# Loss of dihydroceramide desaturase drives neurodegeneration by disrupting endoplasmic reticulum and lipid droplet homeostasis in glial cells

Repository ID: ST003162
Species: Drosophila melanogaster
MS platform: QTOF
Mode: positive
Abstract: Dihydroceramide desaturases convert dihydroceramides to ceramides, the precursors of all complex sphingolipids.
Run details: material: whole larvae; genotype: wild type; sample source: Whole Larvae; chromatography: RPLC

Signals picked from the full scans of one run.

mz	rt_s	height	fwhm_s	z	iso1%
785.598	662	3.1e3	6	1	64
573.226	662	2.5e3	9	1	37
769.574	662	2.2e3	6	1	48
782.666	662	2.0e3	9	-	-
361.223	662	1.5e3	9	-	-
801.576	662	4.5e3	6	1	53
725.609	662	1.7e3	7	1	56
95.086	662	1.6e3	9	-	-
579.235	663	3.9e3	10	1	41
601.225	663	3.8e3	11	1	32
625.587	663	3.4e3	13	1	45
768.650	663	2.1e3	9	-	-
149.023	663	1.9e3	10	-	-
966.629	663	2.1e3	5	1	83
202.925	663	1.4e3	80	-	-
672.460	664	1.9e3	5	1	36
785.670	664	1.6e3	8	-	-
276.196	664	1.6e3	11	-	-
220.935	664	8.9e3	358	-	-
826.730	664	3.3e3	10	-	-
925.520	664	2.6e3	6	1	56
595.208	664	2.0e3	12	1	34
284.294	664	1.7e3	11	-	-
228.196	664	1.6e3	13	-	-
585.430	665	1.7e3	7	1	42
798.699	665	1.8e3	10	1	53
571.431	666	3.4e3	7	2	75
123.091	666	2.0e3	17	-	-
318.241	667	2.4e3	15	-	-
425.214	668	2.8e3	167	1	38
549.919	671	2.1e3	8	2	57
606.469	671	1.4e3	45	-	-
214.919	671	1.4e3	16	-	-
336.326	672	3.7e3	7	-	-
549.417	672	3.6e3	9	1	33
527.905	677	1.9e3	7	2	55
371.101	677	1.9e3	5	-	-
580.398	677	1.6e3	6	1	38
227.207	677	1.5e3	24	-	-
633.151	678	1.9e3	6	-	-
